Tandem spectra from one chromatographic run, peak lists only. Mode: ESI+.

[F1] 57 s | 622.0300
- 227.927 98
- 229.906 54
- 245.936 264
- 248.985 88
- 292.001 122
- 295.857 132
- 329.958 152
- 433.338 122
- 433.982 78
- 452.913 83
- 470.490 132
- 477.980 166
- 519.777 83
- 531.506 147
- 542.335 108
- 544.125 166
- 557.995 118
- 622.028 999

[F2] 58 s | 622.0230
- 76.975 44
- 126.960 63
- 149.060 80
- 164.951 71
- 225.925 68
- 226.984 46
- 227.920 49
- 245.939 49
- 266.917 44
- 284.902 41
- 289.945 61
- 391.975 44
- 393.021 51
- 413.984 44
- 475.985 83
- 478.995 44
- 538.351 68
- 540.016 68
- 540.820 56
- 558.009 49
- 575.303 49
- 622.028 999

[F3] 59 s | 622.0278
- 153.061 87
- 181.953 87
- 264.928 53
- 270.942 103
- 290.914 78
- 296.938 87
- 308.918 62
- 310.012 94
- 322.210 50
- 329.957 72
- 393.965 66
- 422.356 75
- 456.003 75
- 472.869 72
- 510.731 84
- 530.919 91
- 540.017 100
- 540.120 75
- 558.529 72
- 575.763 59
- 605.774 78
- 622.031 999

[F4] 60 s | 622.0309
- 170.944 71
- 170.973 85
- 182.968 71
- 192.889 58
- 201.971 68
- 211.907 71
- 246.909 75
- 248.983 75
- 267.939 58
- 267.998 78
- 269.936 82
- 351.973 68
- 443.177 78
- 446.300 61
- 455.987 68
- 457.981 82
- 475.987 129
- 477.988 82
- 525.308 105
- 539.999 75
- 557.988 85
- 622.033 999

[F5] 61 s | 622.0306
- 164.960 46
- 247.929 76
- 254.167 69
- 269.939 63
- 291.938 69
- 367.164 46
- 414.997 53
- 415.968 69
- 459.456 112
- 476.007 89
- 503.961 63
- 528.839 59
- 540.003 59
- 585.670 86
- 622.032 999

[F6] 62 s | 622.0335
- 212.917 49
- 228.914 31
- 245.908 43
- 285.941 40
- 289.939 40
- 309.961 72
- 312.003 36
- 329.958 45
- 351.954 25
- 351.987 31
- 358.995 47
- 373.940 47
- 413.978 25
- 415.984 47
- 470.950 61
- 540.011 108
- 546.710 63
- 552.509 54
- 562.740 49
- 622.030 999

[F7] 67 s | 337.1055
- 191.949 97
- 234.007 70
- 249.019 113
- 250.901 89
- 258.924 86
- 277.822 89
- 279.833 82
- 291.978 140
- 311.193 70
- 313.200 43
- 313.909 43
- 333.126 47
- 335.179 128
- 337.107 999

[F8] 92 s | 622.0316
- 207.922 105
- 215.004 92
- 243.931 92
- 248.976 82
- 291.944 179
- 329.954 128
- 333.962 73
- 349.969 137
- 350.856 124
- 379.824 105
- 396.947 73
- 413.966 73
- 458.988 82
- 478.989 105
- 491.905 119
- 535.093 110
- 537.374 73
- 540.352 78
- 558.003 73
- 601.781 92
- 602.761 101
- 622.032 999

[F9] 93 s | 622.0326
- 83.023 66
- 224.959 51
- 227.958 105
- 245.939 57
- 252.930 93
- 267.942 51
- 268.984 54
- 271.935 60
- 285.958 54
- 287.952 60
- 316.753 84
- 336.945 66
- 381.968 60
- 477.983 66
- 487.771 51
- 506.113 54
- 520.001 57
- 540.014 153
- 558.989 60
- 603.999 63
- 604.420 102
- 622.031 999

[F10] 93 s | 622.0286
- 206.871 143
- 229.918 81
- 246.931 81
- 247.896 58
- 268.822 77
- 287.947 108
- 309.948 96
- 337.119 54
- 358.834 62
- 393.976 85
- 394.242 120
- 501.922 85
- 533.791 93
- 539.999 220
- 573.125 42
- 601.701 50
- 622.029 999

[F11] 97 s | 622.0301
- 133.952 107
- 173.979 77
- 206.005 88
- 206.991 81
- 221.933 70
- 232.927 73
- 244.928 70
- 246.916 114
- 249.991 92
- 270.929 121
- 329.955 70
- 334.907 143
- 393.985 92
- 411.979 70
- 429.359 62
- 443.912 88
- 475.974 110
- 477.986 103
- 513.798 99
- 539.741 73
- 540.006 88
- 622.026 999

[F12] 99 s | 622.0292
- 131.959 62
- 214.045 73
- 224.012 52
- 245.922 100
- 245.942 114
- 246.934 128
- 268.884 73
- 269.939 59
- 287.942 59
- 316.952 48
- 327.957 66
- 393.978 69
- 415.965 62
- 416.017 97
- 417.686 114
- 449.821 86
- 455.985 100
- 473.847 83
- 504.817 73
- 528.784 86
- 541.012 104
- 622.025 999

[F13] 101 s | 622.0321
- 204.974 65
- 250.909 116
- 251.963 62
- 265.957 70
- 269.937 54
- 311.954 46
- 355.198 57
- 398.868 57
- 456.762 49
- 457.988 57
- 466.791 59
- 477.982 119
- 497.351 62
- 513.805 57
- 530.887 70
- 535.804 57
- 535.853 65
- 537.265 62
- 538.021 54
- 540.015 173
- 541.016 57
- 622.029 999

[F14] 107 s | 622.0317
- 191.951 89
- 204.975 161
- 231.933 89
- 245.944 89
- 264.940 72
- 286.937 72
- 289.938 105
- 329.975 81
- 334.949 105
- 340.797 97
- 365.271 125
- 391.227 93
- 392.050 64
- 414.984 89
- 416.998 97
- 440.707 97
- 476.001 64
- 477.997 89
- 478.941 68
- 540.005 234
- 558.023 105
- 622.032 999

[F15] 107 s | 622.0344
- 199.028 60
- 223.940 45
- 254.817 26
- 287.945 38
- 331.966 31
- 337.909 24
- 413.980 57
- 429.993 36
- 431.315 52
- 438.746 24
- 455.983 28
- 457.991 41
- 470.676 43
- 476.003 29
- 477.995 46
- 523.341 41
- 540.002 57
- 557.999 24
- 585.489 40
- 604.684 36
- 607.067 28
- 622.026 999

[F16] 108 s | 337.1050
- 167.955 129
- 178.078 106
- 269.061 83
- 280.945 69
- 284.912 92
- 291.127 74
- 293.177 115
- 298.160 83
- 315.206 101
- 323.941 55
- 330.829 92
- 331.035 147
- 331.205 120
- 337.105 999

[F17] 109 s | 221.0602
- 84.045 72
- 108.067 175
- 109.990 89
- 135.937 76
- 166.110 96
- 170.070 79
- 173.117 113
- 179.991 79
- 183.054 120
- 185.077 137
- 186.097 309
- 189.963 82
- 192.042 117
- 195.051 213
- 196.940 106
- 200.138 76
- 202.066 76
- 202.124 96
- 204.989 120
- 213.979 79
- 217.108 76
- 221.062 999

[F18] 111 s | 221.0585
- 106.036 93
- 125.097 29
- 128.951 53
- 160.961 69
- 167.957 101
- 179.005 53
- 180.947 56
- 185.945 61
- 186.093 272
- 186.929 69
- 186.963 48
- 197.029 80
- 198.967 56
- 212.945 51
- 221.061 999

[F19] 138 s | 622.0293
- 110.023 64
- 114.006 64
- 204.973 67
- 214.916 95
- 228.908 47
- 246.923 95
- 247.937 73
- 263.089 70
- 268.949 53
- 281.316 50
- 299.807 64
- 331.944 84
- 332.931 56
- 354.951 59
- 401.926 87
- 415.983 114
- 477.977 47
- 539.991 81
- 541.454 61
- 551.487 70
- 558.033 114
- 622.030 999

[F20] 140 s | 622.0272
- 164.952 35
- 232.923 73
- 248.978 64
- 264.975 89
- 287.950 83
- 321.031 51
- 329.950 93
- 337.208 54
- 379.761 73
- 393.974 77
- 413.978 147
- 441.762 45
- 445.310 105
- 477.991 61
- 502.726 54
- 524.706 61
- 555.758 61
- 580.484 54
- 619.776 73
- 622.027 999

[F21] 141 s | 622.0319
- 198.954 61
- 204.975 52
- 246.931 45
- 261.106 47
- 267.947 72
- 288.934 56
- 331.950 45
- 335.968 54
- 372.956 88
- 374.792 77
- 391.033 79
- 393.976 50
- 413.972 56
- 415.955 45
- 466.324 63
- 474.903 72
- 482.420 52
- 531.840 54
- 540.011 124
- 569.903 88
- 601.175 61
- 622.026 999

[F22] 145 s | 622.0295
- 246.936 85
- 266.003 70
- 270.980 66
- 275.050 103
- 311.947 70
- 351.954 66
- 352.892 81
- 397.814 81
- 415.969 74
- 416.950 63
- 431.106 85
- 455.698 66
- 456.993 63
- 457.981 88
- 466.294 122
- 494.509 92
- 498.707 66
- 503.263 100
- 554.085 85
- 558.031 125
- 578.260 74
- 622.023 999

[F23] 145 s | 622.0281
- 144.950 58
- 162.968 76
- 168.003 82
- 274.928 89
- 331.951 86
- 344.882 69
- 351.949 55
- 352.962 58
- 357.791 69
- 364.345 89
- 375.026 48
- 413.289 72
- 477.946 82
- 477.982 45
- 499.907 69
- 534.054 79
- 534.849 127
- 540.007 62
- 558.022 51
- 622.028 999

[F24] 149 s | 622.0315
- 144.988 85
- 214.992 82
- 227.987 59
- 246.917 76
- 248.914 49
- 250.920 62
- 286.960 49
- 287.945 72
- 309.982 53
- 339.804 115
- 350.217 46
- 371.962 76
- 395.097 79
- 413.368 115
- 413.995 79
- 478.003 66
- 533.481 79
- 622.034 999

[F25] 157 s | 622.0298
- 204.021 103
- 212.914 123
- 309.958 155
- 324.863 68
- 391.959 60
- 392.034 60
- 433.821 84
- 475.997 84
- 488.512 139
- 535.824 64
- 540.002 211
- 558.999 64
- 622.029 999

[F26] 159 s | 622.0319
- 112.991 62
- 183.959 138
- 225.937 79
- 265.942 93
- 269.943 79
- 280.969 114
- 292.923 69
- 308.934 69
- 334.961 100
- 349.954 93
- 393.968 59
- 395.981 69
- 413.973 69
- 432.931 86
- 443.423 76
- 454.355 69
- 455.982 90
- 478.005 86
- 478.199 96
- 528.798 65
- 601.427 107
- 622.031 999

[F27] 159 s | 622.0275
- 204.997 68
- 268.980 77
- 285.963 89
- 311.957 102
- 315.367 55
- 326.882 98
- 332.941 72
- 346.859 68
- 351.944 72
- 353.939 72
- 381.714 68
- 394.337 85
- 439.413 174
- 455.362 119
- 457.987 77
- 477.985 111
- 479.862 98
- 520.791 81
- 540.014 72
- 558.019 128
- 568.934 77
- 622.028 999

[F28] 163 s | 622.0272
- 144.978 85
- 178.059 68
- 227.897 74
- 234.922 74
- 241.941 68
- 246.924 71
- 247.904 68
- 250.900 63
- 285.951 77
- 292.915 63
- 299.995 66
- 351.959 63
- 388.137 77
- 415.972 63
- 427.017 68
- 455.982 112
- 461.367 66
- 493.785 82
- 527.092 90
- 540.008 110
- 584.526 71
- 622.034 999

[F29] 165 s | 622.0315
- 189.968 106
- 205.915 92
- 212.917 78
- 229.952 78
- 250.919 85
- 250.984 89
- 271.947 72
- 285.958 116
- 295.923 89
- 308.807 61
- 350.958 75
- 351.966 82
- 372.948 82
- 389.884 68
- 410.829 68
- 413.969 82
- 442.879 75
- 463.922 61
- 540.007 130
- 540.988 61
- 559.034 112
- 622.031 999

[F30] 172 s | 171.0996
- 97.099 92
- 100.941 42
- 107.998 134
- 111.013 126
- 124.955 111
- 125.988 77
- 149.010 77
- 153.942 73
- 155.067 80
- 163.932 168
- 165.983 84
- 167.974 73
- 168.058 126
- 171.102 999

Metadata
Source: Citrus sinensis
MS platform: maXis 4G
Preparation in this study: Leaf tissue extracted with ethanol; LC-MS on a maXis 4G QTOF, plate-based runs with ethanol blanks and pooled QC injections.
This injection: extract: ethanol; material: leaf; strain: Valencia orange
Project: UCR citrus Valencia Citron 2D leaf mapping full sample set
